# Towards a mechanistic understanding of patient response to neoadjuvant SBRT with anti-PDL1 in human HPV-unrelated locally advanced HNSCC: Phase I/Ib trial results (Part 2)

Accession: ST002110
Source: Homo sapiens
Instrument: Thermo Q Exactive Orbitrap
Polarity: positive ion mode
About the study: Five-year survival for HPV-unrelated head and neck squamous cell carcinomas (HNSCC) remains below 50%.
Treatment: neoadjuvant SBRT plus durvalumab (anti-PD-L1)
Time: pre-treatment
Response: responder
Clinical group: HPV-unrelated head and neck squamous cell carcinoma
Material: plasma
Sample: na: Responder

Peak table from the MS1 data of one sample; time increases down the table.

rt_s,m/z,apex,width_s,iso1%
40,436.883,3.0e5,2,-
40,214.058,2.9e5,3,-
40,230.810,2.7e5,1,-
40,172.851,2.7e5,1,-
40,189.134,2.3e5,3,-
40,441.074,2.3e5,1,-
40,280.847,2.2e5,1,-
40,241.030,2.1e5,6,-
40,238.862,2.1e5,1,-
40,239.013,1.9e5,1,-
40,178.009,1.5e5,3,-
40,127.039,1.5e5,3,-
40,180.087,1.4e5,4,-
40,157.061,1.2e5,2,-
40,87.080,1.1e5,5,-
40,517.125,4.3e5,2,-
40,261.046,4.0e5,2,-
40,79.042,4.0e5,2,-
40,381.078,3.7e5,1,-
40,434.973,3.0e5,2,-
40,360.149,2.5e5,4,-
40,276.119,2.3e5,3,-
40,454.957,1.7e5,2,-
41,179.048,4.1e5,2,-
41,418.998,3.5e5,1,-
41,381.025,3.1e5,2,-
41,171.076,2.6e5,3,-
41,369.009,2.5e5,2,-
41,390.990,2.3e5,2,-
41,88.039,2.3e5,2,-
41,255.037,1.9e5,2,-
41,201.030,1.9e5,2,-
41,264.118,1.4e5,2,-
41,494.976,1.2e5,3,-
41,277.019,1.1e5,2,-
41,101.060,9.0e4,4,-
41,143.118,4.1e5,1,-
41,282.120,4.0e5,1,-
41,119.016,4.0e5,1,-
41,230.095,3.7e5,2,-
41,271.089,3.5e5,2,-
41,85.028,3.4e5,2,-
41,307.112,3.4e5,1,-
41,189.123,3.3e5,2,-
41,267.058,3.2e5,1,-
41,142.086,3.1e5,1,-
41,245.077,3.0e5,2,-
41,157.097,2.5e5,1,-
41,943.224,2.5e5,1,-
41,220.119,1.8e5,2,-
41,117.068,1.7e5,2,-
41,356.010,1.6e5,2,-
41,749.110,1.6e5,2,-
41,352.079,1.5e5,1,-
41,175.031,1.1e5,3,-
41,153.139,4.9e5,1,-
41,263.123,4.8e5,2,-
41,88.112,4.8e5,1,-
41,122.096,4.8e5,2,-
41,336.105,4.6e5,2,-
41,150.128,4.4e5,1,-
41,354.011,4.3e5,2,-
41,119.049,4.0e5,1,-
41,504.222,3.9e5,1,-
41,226.045,3.6e5,2,-
41,210.061,3.6e5,2,-
41,163.123,3.4e5,1,-
41,139.050,3.4e5,1,-
41,114.055,3.4e5,2,-
41,177.102,3.3e5,2,-
41,389.987,3.2e5,2,-
41,212.999,3.1e5,2,-
41,192.069,3.1e5,2,-
41,527.071,3.0e5,2,-
41,192.159,3.0e5,1,-
41,209.092,2.7e5,2,-
41,348.070,2.5e5,2,-
41,236.096,2.4e5,16,-
41,219.097,2.4e5,2,-
41,529.088,2.2e5,1,-
41,230.990,2.2e5,2,-
41,212.103,2.1e5,1,-
41,176.066,2.0e5,3,-
41,272.955,2.0e5,2,-
41,391.986,2.0e5,2,-
41,173.092,1.9e5,3,-
41,152.071,1.8e5,2,-
41,149.060,1.8e5,1,-
41,286.932,1.7e5,2,-
41,162.050,1.7e5,1,-
41,162.076,1.7e5,2,-
41,103.054,1.6e5,1,-
41,231.098,1.6e5,2,-
41,262.128,1.4e5,1,-
41,269.123,1.4e5,2,-
41,201.087,1.4e5,1,-
41,170.033,1.3e5,1,-
41,281.113,1.2e5,2,-
41,124.087,1.1e5,5,-
42,257.074,4.9e5,3,-
